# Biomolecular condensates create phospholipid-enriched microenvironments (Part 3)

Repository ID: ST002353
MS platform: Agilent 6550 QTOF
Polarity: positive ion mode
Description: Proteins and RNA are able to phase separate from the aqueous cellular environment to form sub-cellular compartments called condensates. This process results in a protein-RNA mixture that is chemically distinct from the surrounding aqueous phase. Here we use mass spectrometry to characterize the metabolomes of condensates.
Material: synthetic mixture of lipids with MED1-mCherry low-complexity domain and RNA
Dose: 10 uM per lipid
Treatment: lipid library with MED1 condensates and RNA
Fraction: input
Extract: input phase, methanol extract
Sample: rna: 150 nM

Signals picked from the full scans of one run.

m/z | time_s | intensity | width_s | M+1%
149.094 | 1527 | 3.4e3 | 23 | -
268.124 | 1527 | 3.3e3 | 13 | -
675.464 | 1527 | 2.8e3 | 21 | -
359.042 | 1528 | 5.9e3 | 21 | -
271.199 | 1528 | 5.3e3 | 15 | -
327.077 | 1528 | 4.0e3 | 22 | -
263.121 | 1528 | 3.7e3 | 11 | -
301.248 | 1528 | 3.0e3 | 20 | -
252.160 | 1528 | 3.0e3 | 17 | -
324.267 | 1528 | 2.8e3 | 9 | -
715.488 | 1529 | 5.3e3 | 34 | -
199.094 | 1529 | 4.7e3 | 25 | -
231.171 | 1530 | 5.1e3 | 34 | -
215.093 | 1530 | 3.5e3 | 17 | -
337.309 | 1530 | 2.4e3 | 16 | -
244.225 | 1530 | 2.4e3 | 17 | -
137.131 | 1530 | 1.8e3 | 7 | -
337.060 | 1531 | 2.0e4 | 25 | -
159.100 | 1531 | 4.9e3 | 12 | -
651.133 | 1531 | 3.8e3 | 14 | -
271.223 | 1531 | 2.9e3 | 11 | -
214.148 | 1531 | 2.2e3 | 7 | -
327.223 | 1532 | 9.1e3 | 15 | -
629.151 | 1532 | 7.2e3 | 26 | -
643.167 | 1532 | 6.2e3 | 23 | -
264.242 | 1532 | 4.6e3 | 6 | -
747.478 | 1532 | 3.8e3 | 26 | -
716.492 | 1532 | 3.2e3 | 21 | -
260.184 | 1532 | 3.1e3 | 5 | -
339.291 | 1532 | 2.1e3 | 7 | -
487.302 | 1532 | 2.0e3 | 4 | -
271.202 | 1533 | 4.5e3 | 5 | -
291.159 | 1533 | 4.1e3 | 8 | -
188.094 | 1533 | 2.9e3 | 19 | -
359.221 | 1533 | 2.7e3 | 19 | -
363.253 | 1533 | 2.1e3 | 8 | -
313.197 | 1534 | 9.8e3 | 13 | -
665.150 | 1534 | 3.4e3 | 14 | -
286.171 | 1534 | 3.0e3 | 13 | -
200.199 | 1534 | 2.0e3 | 8 | -
251.163 | 1535 | 5.6e3 | 9 | -
88.074 | 1535 | 4.3e3 | 16 | -
286.237 | 1535 | 3.4e3 | 13 | -
401.260 | 1535 | 2.8e3 | 14 | -
129.059 | 1535 | 2.7e3 | 8 | -
304.199 | 1535 | 2.5e3 | 11 | -
242.174 | 1536 | 6.8e3 | 40 | -
99.043 | 1537 | 4.9e3 | 36 | -
341.276 | 1537 | 3.3e3 | 24 | -
158.152 | 1537 | 2.5e3 | 7 | -
226.213 | 1537 | 2.5e3 | 9 | -
230.175 | 1537 | 2.4e3 | 12 | -
211.095 | 1538 | 5.6e3 | 36 | -
280.258 | 1538 | 3.6e3 | 8 | -
344.014 | 1538 | 2.6e3 | 19 | -
391.285 | 1538 | 2.5e3 | 11 | -
242.217 | 1539 | 3.6e3 | 25 | -
375.016 | 1539 | 3.6e3 | 14 | -
287.196 | 1539 | 3.4e3 | 11 | -
313.276 | 1539 | 3.0e3 | 18 | -
237.141 | 1540 | 1.1e4 | 7 | -
163.110 | 1540 | 5.3e3 | 15 | -
681.124 | 1540 | 4.2e3 | 13 | -
232.152 | 1540 | 3.9e3 | 22 | -
368.259 | 1540 | 3.6e3 | 19 | -
241.145 | 1540 | 3.5e3 | 7 | -
354.307 | 1540 | 2.7e3 | 15 | -
73.074 | 1540 | 2.5e3 | 8 | -
357.271 | 1540 | 2.5e3 | 11 | -
389.033 | 1540 | 2.3e3 | 11 | -
175.076 | 1540 | 2.3e3 | 16 | -
353.035 | 1541 | 1.4e4 | 17 | -
255.192 | 1541 | 5.3e3 | 29 | -
207.136 | 1541 | 4.6e3 | 19 | -
667.108 | 1541 | 4.4e3 | 16 | -
425.298 | 1541 | 3.9e3 | 32 | -
289.186 | 1541 | 3.8e3 | 11 | -
245.150 | 1541 | 3.1e3 | 9 | -
353.303 | 1541 | 1.9e3 | 7 | -
367.050 | 1542 | 1.1e4 | 18 | -
211.203 | 1542 | 5.2e3 | 25 | -
229.178 | 1542 | 4.7e3 | 17 | -
157.087 | 1542 | 3.3e3 | 7 | -
214.150 | 1542 | 2.8e3 | 7 | -
410.998 | 1542 | 2.8e3 | 17 | -
101.022 | 1542 | 2.2e3 | 7 | -
177.086 | 1543 | 2.3e4 | 187 | -
117.112 | 1543 | 1.4e4 | 19 | -
173.089 | 1543 | 9.6e3 | 25 | -
368.226 | 1543 | 6.2e3 | 36 | -
223.124 | 1543 | 5.5e3 | 10 | -
223.096 | 1543 | 4.5e3 | 9 | -
159.103 | 1543 | 4.4e3 | 13 | -
157.121 | 1543 | 3.7e3 | 20 | -
167.142 | 1543 | 3.4e3 | 21 | -
199.135 | 1543 | 3.0e3 | 8 | -
142.093 | 1543 | 2.5e3 | 12 | -
379.181 | 1544 | 3.3e4 | 23 | 19
191.104 | 1544 | 1.0e4 | 40 | -
207.173 | 1544 | 8.8e3 | 40 | -
189.087 | 1544 | 8.1e3 | 15 | -
258.175 | 1544 | 7.2e3 | 25 | -
247.225 | 1544 | 6.2e3 | 13 | -
683.083 | 1544 | 5.2e3 | 10 | -
462.115 | 1544 | 4.9e3 | 12 | -
199.096 | 1544 | 4.6e3 | 13 | -
313.146 | 1544 | 4.6e3 | 7 | -
385.130 | 1544 | 4.3e3 | 23 | -
250.112 | 1544 | 4.2e3 | 12 | -
187.132 | 1544 | 3.7e3 | 22 | -
350.164 | 1544 | 3.4e3 | 19 | -
180.108 | 1544 | 2.9e3 | 18 | -
646.129 | 1544 | 2.9e3 | 6 | -
327.297 | 1544 | 2.5e3 | 16 | -
355.321 | 1544 | 2.3e3 | 6 | -
187.071 | 1545 | 1.5e4 | 14 | -
367.255 | 1545 | 1.5e4 | 68 | -
201.087 | 1545 | 1.4e4 | 13 | -
352.159 | 1545 | 8.1e3 | 11 | -
309.284 | 1545 | 6.2e3 | 19 | -
102.090 | 1545 | 5.6e3 | 34 | -
401.209 | 1545 | 5.4e3 | 25 | -
697.097 | 1545 | 4.5e3 | 11 | -
183.137 | 1545 | 4.3e3 | 33 | -
381.237 | 1546 | 2.0e4 | 36 | -
337.212 | 1546 | 1.4e4 | 25 | -
149.128 | 1546 | 1.1e4 | 10 | -
349.305 | 1546 | 7.8e3 | 23 | -
411.285 | 1546 | 6.9e3 | 33 | -
363.320 | 1546 | 5.3e3 | 19 | -
226.187 | 1546 | 4.8e3 | 9 | -
327.262 | 1546 | 4.5e3 | 19 | -
451.315 | 1546 | 3.2e3 | 22 | -
405.006 | 1546 | 3.1e3 | 7 | -
373.175 | 1546 | 2.9e3 | 20 | -
184.144 | 1547 | 4.5e4 | 5 | -
198.159 | 1547 | 3.0e4 | 10 | -
461.357 | 1547 | 1.9e4 | 53 | 34
38.961 | 1547 | 1.6e4 | 7 | -
143.115 | 1547 | 1.3e4 | 16 | -
242.283 | 1547 | 7.8e3 | 6 | -
406.964 | 1547 | 7.6e3 | 4 | -
289.192 | 1547 | 6.6e3 | 7 | -
713.071 | 1547 | 5.4e3 | 5 | -
129.063 | 1547 | 5.3e3 | 13 | -
390.991 | 1547 | 4.8e3 | 10 | -
113.059 | 1547 | 4.7e3 | 25 | -
347.295 | 1547 | 4.3e3 | 24 | -
324.131 | 1547 | 2.6e3 | 8 | -
331.130 | 1548 | 3.8e4 | 7 | 18
349.141 | 1548 | 3.8e4 | 8 | 22
178.122 | 1548 | 3.1e4 | 5 | -
192.137 | 1548 | 2.8e4 | 3 | -
176.139 | 1548 | 2.7e4 | 13 | -
369.009 | 1548 | 2.4e4 | 5 | -
332.057 | 1548 | 2.1e4 | 8 | -
206.140 | 1548 | 2.0e4 | 5 | -
263.104 | 1548 | 1.9e4 | 19 | -
136.111 | 1548 | 1.9e4 | 3 | -
383.024 | 1548 | 1.8e4 | 4 | -
142.132 | 1548 | 1.5e4 | 3 | -
139.121 | 1548 | 1.3e4 | 5 | -
136.939 | 1548 | 1.3e4 | 4 | -
207.129 | 1548 | 1.1e4 | 6 | -
97.074 | 1548 | 1.1e4 | 4 | -
129.100 | 1548 | 1.1e4 | 17 | -
225.052 | 1548 | 9.1e3 | 5 | -
317.126 | 1548 | 7.8e3 | 7 | -
212.174 | 1548 | 6.8e3 | 10 | -
150.127 | 1548 | 6.6e3 | 7 | -
196.142 | 1548 | 6.1e3 | 7 | -
192.173 | 1548 | 6.0e3 | 4 | -
699.057 | 1548 | 6.0e3 | 4 | -
169.131 | 1548 | 5.1e3 | 8 | -
151.121 | 1548 | 4.7e3 | 11 | -
230.179 | 1548 | 4.3e3 | 8 | -
273.047 | 1548 | 3.6e3 | 4 | -
324.217 | 1549 | 2.7e4 | 10 | -
661.100 | 1549 | 1.1e4 | 9 | -
675.115 | 1549 | 8.3e3 | 9 | -
260.188 | 1549 | 8.1e3 | 8 | -
147.113 | 1549 | 7.2e3 | 5 | -
398.285 | 1550 | 2.6e4 | 6 | -
271.204 | 1550 | 2.5e4 | 7 | -
340.239 | 1550 | 1.0e4 | 15 | -
260.184 | 1550 | 8.6e3 | 6 | -
363.152 | 1551 | 3.5e4 | 16 | -
357.242 | 1551 | 2.2e4 | 18 | -
645.125 | 1551 | 1.5e4 | 20 | -
659.140 | 1551 | 9.9e3 | 9 | -
243.166 | 1551 | 8.0e3 | 5 | -
298.198 | 1551 | 8.0e3 | 22 | -
274.200 | 1551 | 7.0e3 | 8 | -
923.013 | 1551 | 5.2e3 | 36 | -
331.123 | 1552 | 3.2e4 | 22 | -
349.137 | 1552 | 3.0e4 | 22 | 22
207.168 | 1552 | 1.8e4 | 24 | -
273.214 | 1552 | 1.6e4 | 24 | -
386.252 | 1552 | 1.2e4 | 24 | -
170.084 | 1552 | 1.0e4 | 23 | -
317.051 | 1552 | 8.2e3 | 20 | -
355.222 | 1552 | 7.3e3 | 32 | -
249.216 | 1553 | 4.1e4 | 24 | -
299.157 | 1553 | 3.5e4 | 24 | -
247.125 | 1553 | 2.8e4 | 24 | -
256.185 | 1553 | 1.4e4 | 24 | -
253.172 | 1553 | 1.4e4 | 24 | -
261.179 | 1553 | 1.2e4 | 24 | -
211.199 | 1553 | 1.1e4 | 28 | -
281.243 | 1553 | 1.1e4 | 24 | -
157.081 | 1553 | 8.2e3 | 11 | -
335.143 | 1553 | 8.1e3 | 10 | -
273.177 | 1553 | 8.1e3 | 5 | -
139.107 | 1553 | 8.0e3 | 5 | -
113.055 | 1553 | 7.0e3 | 5 | -
193.153 | 1553 | 6.9e3 | 5 | -
99.075 | 1553 | 6.8e3 | 5 | -
123.111 | 1553 | 6.6e3 | 5 | -
263.231 | 1555 | 4.6e4 | 24 | -
296.212 | 1555 | 3.6e4 | 24 | -
138.086 | 1555 | 2.8e4 | 24 | -
123.039 | 1555 | 2.0e4 | 24 | -
259.193 | 1555 | 1.9e4 | 26 | -
314.091 | 1555 | 1.8e4 | 24 | -
289.243 | 1555 | 1.7e4 | 25 | -
245.183 | 1555 | 1.4e4 | 26 | -
275.231 | 1555 | 1.4e4 | 24 | -
179.101 | 1555 | 1.3e4 | 24 | -
211.163 | 1555 | 1.3e4 | 24 | -
195.169 | 1555 | 1.3e4 | 24 | -
177.122 | 1555 | 1.3e4 | 24 | -
269.203 | 1555 | 1.1e4 | 11 | -
121.058 | 1555 | 1.0e4 | 24 | -
179.137 | 1555 | 1.0e4 | 24 | -
331.182 | 1555 | 1.0e4 | 23 | -
111.076 | 1555 | 9.7e3 | 23 | -
169.116 | 1555 | 8.5e3 | 24 | -
322.289 | 1555 | 7.7e3 | 10 | -
171.139 | 1556 | 2.0e4 | 17 | -
256.191 | 1556 | 1.3e4 | 17 | -
357.247 | 1556 | 1.3e4 | 17 | -
265.215 | 1556 | 1.3e4 | 14 | -
271.207 | 1556 | 1.2e4 | 11 | -
253.246 | 1556 | 9.9e3 | 17 | -
267.160 | 1557 | 4.3e4 | 17 | -
181.050 | 1557 | 2.4e4 | 17 | -
205.087 | 1557 | 2.2e4 | 17 | -
282.280 | 1557 | 2.2e4 | 17 | -
420.333 | 1557 | 2.1e4 | 17 | -
341.199 | 1557 | 2.1e4 | 17 | -
123.045 | 1557 | 1.7e4 | 17 | -
171.103 | 1557 | 1.6e4 | 17 | -
253.216 | 1557 | 1.4e4 | 17 | -
261.186 | 1557 | 1.2e4 | 17 | -
269.208 | 1557 | 1.1e4 | 17 | -
99.045 | 1557 | 1.1e4 | 17 | -
163.034 | 1558 | 3.3e4 | 24 | -
227.154 | 1558 | 2.9e4 | 27 | -
227.195 | 1558 | 2.4e4 | 24 | -
163.070 | 1558 | 2.4e4 | 24 | -
183.096 | 1558 | 2.1e4 | 24 | -
213.179 | 1558 | 1.9e4 | 24 | -
193.117 | 1558 | 1.5e4 | 24 | -
267.225 | 1558 | 1.2e4 | 27 | -
217.116 | 1558 | 1.2e4 | 24 | -
121.045 | 1558 | 1.2e4 | 24 | -
210.151 | 1558 | 9.3e3 | 27 | -
241.139 | 1558 | 9.1e3 | 23 | -
305.264 | 1558 | 8.0e3 | 16 | -
317.078 | 1558 | 7.6e3 | 10 | -
185.112 | 1558 | 7.3e3 | 11 | -
115.040 | 1559 | 4.7e4 | 17 | -
215.129 | 1559 | 3.8e4 | 17 | -
299.163 | 1559 | 3.6e4 | 17 | -
347.184 | 1559 | 3.2e4 | 17 | -
285.171 | 1559 | 3.1e4 | 17 | -
333.168 | 1559 | 3.0e4 | 17 | -
247.131 | 1559 | 2.9e4 | 17 | -
213.113 | 1559 | 1.9e4 | 17 | -
219.104 | 1559 | 1.8e4 | 17 | -
247.226 | 1559 | 1.4e4 | 17 | -
253.178 | 1559 | 1.3e4 | 17 | -
240.167 | 1559 | 1.2e4 | 17 | -
292.200 | 1559 | 1.2e4 | 17 | -
217.122 | 1559 | 1.2e4 | 17 | -
331.188 | 1559 | 1.1e4 | 17 | -
111.081 | 1559 | 1.1e4 | 17 | -
303.270 | 1559 | 9.6e3 | 17 | -
327.079 | 1559 | 9.2e3 | 17 | -
199.097 | 1559 | 9.1e3 | 17 | -
143.107 | 1559 | 9.0e3 | 17 | -
278.263 | 1559 | 9.0e3 | 17 | -
255.195 | 1559 | 8.9e3 | 11 | -
207.139 | 1559 | 8.6e3 | 17 | -
159.103 | 1559 | 8.4e3 | 10 | -
241.180 | 1559 | 8.1e3 | 10 | -
285.218 | 1559 | 7.9e3 | 8 | -
305.270 | 1559 | 7.9e3 | 6 | -
314.197 | 1559 | 7.9e3 | 15 | -
269.169 | 1560 | 3.8e4 | 24 | -
204.108 | 1560 | 3.5e4 | 24 | -
224.123 | 1560 | 3.4e4 | 24 | -
255.227 | 1560 | 2.2e4 | 24 | -
358.218 | 1560 | 1.5e4 | 25 | -
254.142 | 1560 | 1.3e4 | 24 | -
217.153 | 1560 | 9.2e3 | 20 | -
250.219 | 1560 | 8.0e3 | 13 | -
280.253 | 1560 | 7.0e3 | 12 | -
249.179 | 1561 | 4.1e4 | 24 | 23
342.221 | 1561 | 2.8e4 | 24 | -
205.153 | 1561 | 2.4e4 | 24 | -
99.039 | 1561 | 1.1e4 | 24 | -
137.091 | 1561 | 1.0e4 | 27 | -
177.050 | 1561 | 8.9e3 | 24 | -
255.188 | 1561 | 7.8e3 | 16 | -
292.273 | 1561 | 7.5e3 | 22 | -
256.122 | 1561 | 6.5e3 | 12 | -
160.061 | 1562 | 3.5e4 | 17 | -
163.040 | 1562 | 3.4e4 | 17 | -
195.103 | 1562 | 3.0e4 | 17 | -
213.186 | 1562 | 2.1e4 | 17 | -
267.195 | 1562 | 1.9e4 | 17 | -
195.138 | 1562 | 1.9e4 | 17 | -
153.092 | 1562 | 1.8e4 | 17 | -
179.072 | 1562 | 1.7e4 | 17 | -
210.122 | 1562 | 1.5e4 | 17 | -
258.177 | 1562 | 1.4e4 | 17 | -
242.176 | 1562 | 1.4e4 | 17 | -
266.184 | 1562 | 1.3e4 | 17 | -
211.133 | 1562 | 1.3e4 | 17 | -
270.177 | 1562 | 1.2e4 | 17 | -
281.250 | 1562 | 1.1e4 | 15 | -
264.243 | 1562 | 1.1e4 | 17 | -
121.051 | 1562 | 9.9e3 | 17 | -
190.108 | 1562 | 9.3e3 | 17 | -
250.225 | 1562 | 8.6e3 | 17 | -
123.118 | 1562 | 6.8e3 | 11 | -
346.005 | 1563 | 4.6e4 | 24 | -
285.165 | 1563 | 2.9e4 | 24 | -
303.194 | 1563 | 2.0e4 | 24 | -
211.092 | 1563 | 1.7e4 | 24 | -
227.123 | 1563 | 1.3e4 | 24 | -
236.091 | 1563 | 1.3e4 | 24 | -
181.153 | 1563 | 1.1e4 | 24 | -
344.213 | 1563 | 8.4e3 | 21 | -
316.084 | 1564 | 3.4e4 | 17 | 24
163.076 | 1564 | 2.4e4 | 17 | -
291.266 | 1564 | 2.3e4 | 17 | -
95.086 | 1564 | 2.1e4 | 17 | -
269.248 | 1564 | 1.9e4 | 17 | -
273.221 | 1564 | 1.6e4 | 17 | -
181.123 | 1564 | 1.5e4 | 17 | -
282.244 | 1564 | 1.5e4 | 17 | -
233.191 | 1564 | 1.4e4 | 17 | -
236.098 | 1564 | 1.2e4 | 17 | -
167.107 | 1564 | 1.2e4 | 17 | -
167.071 | 1564 | 9.1e3 | 17 | -
266.257 | 1564 | 8.2e3 | 11 | -
300.167 | 1564 | 8.1e3 | 17 | -
137.060 | 1565 | 2.6e4 | 17 | -
255.233 | 1565 | 2.3e4 | 17 | -
255.159 | 1565 | 2.3e4 | 17 | -
175.112 | 1565 | 1.8e4 | 17 | -
223.122 | 1565 | 1.6e4 | 12 | -
291.230 | 1565 | 1.5e4 | 12 | -
195.175 | 1565 | 1.4e4 | 17 | -
121.064 | 1565 | 1.0e4 | 17 | -
281.211 | 1565 | 1.0e4 | 17 | -
217.159 | 1565 | 1.0e4 | 17 | -
211.205 | 1565 | 9.6e3 | 17 | -
270.144 | 1565 | 8.2e3 | 17 | -
279.186 | 1566 | 4.5e4 | 24 | 19
265.247 | 1566 | 3.5e4 | 27 | -
291.260 | 1566 | 2.6e4 | 24 | -
205.081 | 1566 | 2.3e4 | 24 | -
213.143 | 1566 | 2.3e4 | 24 | -
267.188 | 1566 | 2.0e4 | 24 | -
287.230 | 1566 | 1.8e4 | 24 | -
195.132 | 1566 | 1.7e4 | 24 | -
132.060 | 1566 | 1.6e4 | 24 | -
283.260 | 1566 | 1.5e4 | 24 | -
201.107 | 1566 | 1.5e4 | 25 | -
261.216 | 1566 | 1.4e4 | 24 | -
340.209 | 1566 | 1.3e4 | 24 | -
253.210 | 1566 | 1.3e4 | 24 | -
123.075 | 1566 | 1.3e4 | 23 | -
211.126 | 1566 | 1.2e4 | 24 | -
275.159 | 1566 | 1.2e4 | 24 | -
279.224 | 1566 | 1.1e4 | 24 | -
173.082 | 1566 | 1.1e4 | 24 | -
102.086 | 1566 | 1.0e4 | 24 | -
215.158 | 1566 | 1.0e4 | 24 | -
167.065 | 1566 | 9.2e3 | 24 | -
233.110 | 1566 | 8.9e3 | 18 | -
143.075 | 1566 | 8.8e3 | 19 | -
153.050 | 1566 | 7.8e3 | 17 | -
267.153 | 1567 | 4.2e4 | 24 | -
160.055 | 1567 | 3.6e4 | 24 | -
107.044 | 1567 | 3.3e4 | 24 | -
323.129 | 1567 | 3.0e4 | 29 | -
